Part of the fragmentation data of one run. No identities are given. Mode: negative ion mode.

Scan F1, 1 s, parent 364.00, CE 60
66.05 [28], 77.16 [39], 77.18 [38], 93.37 [38], 93.38 [32], 105.67 [33], 105.67 [33], 108.03 [25], 115.27 [46], 115.28 [47], 115.30 [36], 145.89 [51], 158.98 [64], 164.93 [100], 166.92 [34]

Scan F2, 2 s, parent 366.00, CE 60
66.05 [31], 77.17 [67], 83.11 [28], 93.37 [75], 100.00 [35], 101.31 [55], 105.67 [66], 108.03 [28], 115.27 [100], 145.89 [94], 166.92 [38], 190.55 [42]

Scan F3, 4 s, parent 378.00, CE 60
66.05 [7], 77.15 [7], 77.16 [12], 77.17 [12], 93.37 [12], 93.38 [11], 100.00 [7], 101.30 [7], 101.31 [8], 101.32 [9], 105.65 [7], 105.67 [11], 105.68 [7], 108.03 [6], 115.24 [10], 115.27 [16], 115.29 [12], 145.86 [7], 145.88 [16], 145.91 [11], 174.96 [100], 180.90 [5], 190.54 [8], 373.46 [7]

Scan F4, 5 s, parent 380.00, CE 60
66.05 [6], 77.15 [6], 77.16 [8], 77.17 [8], 93.35 [6], 93.36 [8], 93.38 [7], 100.00 [5], 101.29 [6], 101.31 [6], 101.32 [6], 105.67 [8], 105.68 [6], 108.03 [6], 115.24 [7], 115.26 [12], 115.28 [9], 145.86 [6], 145.88 [12], 145.91 [7], 174.96 [100], 190.54 [5], 242.94 [5], 373.46 [7]

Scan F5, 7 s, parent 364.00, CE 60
66.05 [9], 77.17 [11], 77.17 [13], 77.18 [11], 77.18 [10], 92.93 [15], 93.37 [13], 93.38 [11], 100.00 [9], 101.31 [10], 101.32 [9], 101.33 [8], 102.96 [13], 105.67 [13], 105.67 [11], 115.26 [10], 115.28 [18], 115.30 [13], 115.30 [9], 145.89 [20], 145.90 [13], 145.91 [10], 158.98 [100], 159.98 [10], 160.98 [10], 164.93 [30], 166.92 [12], 190.55 [10], 226.96 [16]

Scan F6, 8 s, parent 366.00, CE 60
77.16 [33], 77.17 [44], 77.18 [42], 92.93 [94], 93.38 [51], 94.92 [37], 96.96 [100], 101.32 [39], 101.33 [32], 102.96 [55], 105.67 [50], 105.69 [32], 115.26 [35], 115.27 [79], 115.28 [37], 115.30 [50], 145.89 [66], 145.93 [40], 190.56 [33], 307.12 [63], 307.12 [58], 349.17 [56]

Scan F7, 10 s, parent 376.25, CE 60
66.05 [16], 77.16 [16], 77.17 [28], 77.18 [26], 92.93 [68], 93.36 [18], 93.38 [29], 93.39 [24], 94.92 [32], 101.32 [23], 101.34 [20], 105.68 [28], 105.70 [19], 115.26 [18], 115.28 [40], 115.30 [28], 144.87 [22], 145.87 [17], 145.90 [36], 145.93 [22], 150.89 [20], 190.56 [15], 261.07 [35], 319.03 [26], 373.51 [20], 376.25 [100]

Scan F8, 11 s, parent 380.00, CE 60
77.16 [46], 77.17 [70], 77.18 [71], 92.93 [88], 93.37 [47], 93.38 [73], 93.39 [55], 94.92 [83], 100.00 [32], 101.30 [47], 101.32 [55], 101.34 [55], 105.68 [72], 105.70 [53], 106.07 [32], 115.24 [41], 115.26 [57], 115.29 [96], 115.30 [82], 144.87 [52], 145.87 [45], 145.91 [100], 145.93 [53], 146.87 [54], 150.89 [41], 152.88 [49], 210.84 [35], 345.15 [64], 373.51 [48]

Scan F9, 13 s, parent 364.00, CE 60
66.05 [35], 77.16 [50], 77.17 [63], 77.18 [63], 92.93 [54], 93.36 [44], 93.38 [71], 93.39 [53], 94.92 [60], 100.00 [34], 101.31 [38], 101.32 [55], 101.34 [48], 105.66 [43], 105.68 [67], 105.70 [50], 115.25 [54], 115.28 [100], 115.30 [75], 145.87 [41], 145.91 [91], 145.93 [49], 185.99 [43], 187.99 [35], 190.57 [38], 246.96 [46]

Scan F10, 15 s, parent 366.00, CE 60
66.05 [38], 77.18 [65], 92.93 [36], 93.38 [71], 100.00 [41], 101.32 [56], 105.68 [72], 115.26 [49], 115.28 [97], 130.89 [34], 145.90 [100], 190.57 [40], 192.99 [37]

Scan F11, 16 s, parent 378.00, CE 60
66.05 [16], 77.16 [19], 77.17 [29], 77.18 [26], 92.93 [44], 93.36 [19], 93.37 [28], 93.39 [22], 94.93 [25], 100.00 [18], 101.32 [24], 101.34 [23], 105.67 [31], 105.69 [20], 106.07 [17], 115.25 [26], 115.28 [47], 115.29 [21], 115.30 [33], 144.87 [100], 144.94 [18], 145.87 [21], 145.90 [44], 145.92 [26], 146.87 [46], 167.02 [32], 190.56 [18], 224.98 [17], 373.50 [23]

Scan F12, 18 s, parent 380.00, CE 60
77.18 [22], 92.93 [25], 93.38 [21], 94.93 [23], 100.00 [16], 105.68 [17], 115.28 [29], 115.29 [25], 144.87 [89], 145.90 [27], 146.87 [100], 167.02 [38], 224.91 [40], 373.50 [17]

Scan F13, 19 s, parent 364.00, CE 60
66.05 [42], 77.16 [45], 77.17 [49], 77.18 [46], 93.36 [38], 93.38 [59], 93.39 [39], 100.00 [39], 101.30 [38], 101.32 [44], 101.33 [34], 105.66 [44], 105.68 [59], 108.03 [31], 115.26 [50], 115.27 [38], 115.28 [100], 115.30 [62], 128.89 [38], 130.89 [46], 145.87 [41], 145.91 [85], 145.93 [45], 185.99 [38], 190.57 [38], 246.96 [33]

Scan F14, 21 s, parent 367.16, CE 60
77.17 [46], 92.93 [27], 93.37 [54], 100.00 [27], 101.33 [38], 105.67 [50], 115.28 [71], 130.89 [27], 145.89 [69], 190.56 [32], 367.16 [100]

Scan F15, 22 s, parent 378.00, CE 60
66.05 [14], 77.17 [22], 77.18 [17], 77.18 [20], 92.93 [16], 93.37 [23], 93.39 [15], 93.39 [20], 94.93 [13], 100.00 [13], 101.31 [16], 101.33 [17], 105.67 [25], 105.69 [18], 108.03 [14], 115.26 [17], 115.27 [15], 115.28 [37], 115.30 [25], 144.87 [100], 145.87 [18], 145.89 [34], 145.92 [20], 146.87 [42], 167.02 [14], 190.56 [16], 224.91 [16], 373.50 [16]

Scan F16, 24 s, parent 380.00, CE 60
66.05 [17], 77.16 [19], 77.17 [24], 77.18 [25], 93.37 [23], 93.39 [24], 100.00 [13], 101.28 [17], 101.32 [19], 101.34 [16], 105.66 [19], 105.68 [24], 105.69 [19], 108.03 [13], 115.25 [19], 115.28 [37], 115.30 [29], 144.87 [82], 145.87 [17], 145.90 [38], 145.92 [22], 146.87 [100], 148.86 [18], 167.02 [13], 190.56 [18], 224.91 [32], 373.50 [19]

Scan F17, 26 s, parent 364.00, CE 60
66.05 [35], 77.17 [66], 93.38 [72], 100.00 [35], 101.32 [55], 105.68 [64], 108.03 [31], 115.28 [100], 145.90 [99], 190.56 [38]

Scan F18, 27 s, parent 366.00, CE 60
66.05 [39], 77.19 [59], 93.38 [64], 100.00 [32], 101.33 [55], 105.68 [70], 115.29 [100], 145.91 [99], 190.57 [41]

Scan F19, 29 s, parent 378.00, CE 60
66.05 [17], 77.18 [26], 93.37 [25], 101.32 [21], 105.67 [22], 108.03 [13], 115.28 [34], 115.30 [30], 144.87 [100], 145.90 [33], 146.87 [37], 373.50 [18]

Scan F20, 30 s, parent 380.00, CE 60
66.05 [22], 77.15 [27], 77.16 [33], 77.18 [32], 93.36 [28], 93.37 [41], 93.39 [26], 101.30 [23], 101.31 [28], 101.33 [24], 105.65 [24], 105.67 [38], 108.03 [21], 115.25 [31], 115.27 [56], 115.29 [40], 144.87 [96], 145.87 [26], 145.89 [52], 145.92 [27], 146.87 [100], 148.86 [19], 190.55 [23], 224.91 [18], 373.48 [27]

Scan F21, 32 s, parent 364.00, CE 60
66.05 [41], 77.17 [59], 93.38 [78], 100.00 [41], 101.32 [49], 104.19 [34], 105.68 [70], 106.07 [36], 108.03 [34], 115.28 [100], 145.90 [85], 190.56 [44]

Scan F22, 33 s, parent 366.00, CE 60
66.05 [36], 77.18 [68], 93.37 [71], 101.32 [48], 105.67 [56], 108.03 [32], 115.27 [100], 145.89 [88], 190.56 [39]

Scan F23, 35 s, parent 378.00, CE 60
66.05 [20], 77.16 [28], 77.17 [42], 77.18 [40], 83.12 [17], 93.36 [28], 93.37 [43], 93.39 [29], 96.88 [17], 101.30 [29], 101.32 [33], 101.33 [26], 105.66 [24], 105.67 [41], 108.03 [19], 115.25 [27], 115.28 [58], 115.29 [41], 144.87 [100], 145.87 [24], 145.90 [52], 145.93 [29], 146.87 [37], 190.56 [22], 373.49 [23]

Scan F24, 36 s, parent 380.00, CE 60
66.05 [20], 77.16 [21], 77.16 [20], 77.17 [31], 77.18 [29], 93.37 [21], 93.37 [27], 96.88 [21], 101.31 [20], 105.65 [20], 105.67 [25], 105.67 [22], 105.68 [19], 108.03 [19], 115.25 [25], 115.27 [39], 115.27 [35], 115.29 [25], 144.87 [73], 145.89 [41], 145.91 [20], 146.87 [100], 262.78 [18], 373.47 [25]

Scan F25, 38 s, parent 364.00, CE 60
66.05 [51], 77.16 [61], 93.37 [59], 101.32 [51], 105.67 [62], 106.07 [37], 108.03 [38], 115.27 [100], 145.89 [97], 145.92 [58], 190.55 [46]

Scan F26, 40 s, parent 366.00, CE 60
66.05 [43], 77.17 [57], 93.37 [62], 100.00 [42], 101.32 [54], 105.67 [61], 115.27 [100], 115.29 [73], 145.89 [91]

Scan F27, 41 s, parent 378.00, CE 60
66.05 [24], 77.17 [27], 77.18 [24], 93.37 [21], 93.37 [28], 100.00 [21], 101.32 [23], 105.67 [25], 115.27 [42], 115.29 [27], 144.87 [100], 145.89 [40], 146.87 [38], 373.48 [20]

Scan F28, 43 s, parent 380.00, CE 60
66.05 [24], 77.16 [47], 93.36 [51], 101.33 [35], 105.66 [46], 115.26 [69], 144.87 [89], 145.89 [62], 146.87 [100], 190.54 [28], 373.47 [31]

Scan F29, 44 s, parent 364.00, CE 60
66.05 [47], 77.15 [62], 77.16 [63], 93.36 [52], 93.37 [76], 100.00 [46], 101.31 [56], 105.67 [72], 108.03 [50], 115.27 [100], 115.29 [70], 145.89 [91]

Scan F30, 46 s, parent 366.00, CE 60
66.05 [52], 77.17 [68], 93.37 [72], 100.00 [48], 101.31 [53], 105.67 [70], 108.03 [50], 115.27 [100], 115.29 [76], 145.89 [99]

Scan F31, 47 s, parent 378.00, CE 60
66.05 [22], 77.16 [26], 77.17 [39], 93.37 [39], 101.32 [27], 105.68 [34], 108.03 [21], 115.28 [50], 144.87 [100], 145.90 [41], 145.93 [21], 146.87 [43], 373.49 [25]

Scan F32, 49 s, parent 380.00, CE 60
66.05 [31], 77.15 [43], 77.17 [56], 77.18 [53], 93.35 [41], 93.37 [61], 93.38 [50], 100.00 [30], 101.30 [38], 101.32 [44], 101.33 [38], 105.65 [39], 105.67 [60], 108.03 [28], 115.25 [51], 115.27 [83], 115.29 [61], 144.87 [84], 145.86 [40], 145.89 [76], 145.92 [45], 146.87 [100], 190.55 [38], 373.48 [39]

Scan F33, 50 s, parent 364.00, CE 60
66.05 [47], 77.18 [58], 93.37 [59], 100.00 [41], 101.31 [47], 105.67 [61], 108.03 [46], 115.25 [57], 115.28 [100], 115.30 [64], 145.87 [53], 145.90 [86]

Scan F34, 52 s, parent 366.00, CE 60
66.05 [36], 77.17 [71], 83.11 [30], 93.37 [72], 100.00 [32], 101.32 [56], 105.68 [71], 106.07 [30], 108.03 [28], 115.28 [100], 145.90 [96], 190.57 [44]

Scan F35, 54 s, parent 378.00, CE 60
66.05 [35], 77.18 [61], 93.37 [59], 100.00 [32], 101.34 [48], 105.68 [62], 115.28 [99], 144.87 [100], 145.89 [76], 146.87 [37], 373.50 [45]

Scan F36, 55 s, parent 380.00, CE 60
66.05 [31], 77.16 [48], 77.17 [59], 77.18 [59], 93.36 [41], 93.38 [63], 93.39 [55], 96.88 [29], 100.00 [28], 101.30 [37], 101.32 [48], 101.34 [47], 105.68 [65], 105.70 [44], 108.03 [28], 115.26 [51], 115.28 [85], 115.30 [77], 144.87 [88], 145.87 [35], 145.91 [86], 145.93 [50], 146.87 [100], 190.57 [39], 373.52 [39]

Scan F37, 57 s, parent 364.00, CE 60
66.05 [58], 77.17 [74], 77.18 [70], 93.37 [77], 100.00 [57], 101.32 [52], 105.68 [69], 115.28 [100], 115.30 [70], 145.90 [91], 190.56 [47]

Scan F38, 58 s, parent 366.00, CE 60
66.05 [43], 77.16 [66], 93.37 [69], 100.00 [41], 101.31 [50], 105.67 [69], 108.03 [41], 115.27 [97], 145.89 [100], 190.55 [39]

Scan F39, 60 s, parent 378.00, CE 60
66.05 [45], 77.17 [57], 93.37 [45], 101.33 [41], 105.67 [49], 115.27 [68], 115.29 [60], 144.87 [100], 145.89 [69], 373.48 [45]

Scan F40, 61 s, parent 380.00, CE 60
66.05 [37], 77.17 [62], 93.37 [70], 100.00 [32], 101.31 [49], 105.67 [62], 115.27 [100], 144.87 [75], 145.90 [93], 146.87 [71], 190.55 [40], 373.49 [52]

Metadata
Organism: Homo sapiens
Instrument: Thermo Scientific LTQ Orbitrap XL
Run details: material: serum; method: S1P LC-MS/MS; clinical group: non-ARDS control; factor: Control
Title: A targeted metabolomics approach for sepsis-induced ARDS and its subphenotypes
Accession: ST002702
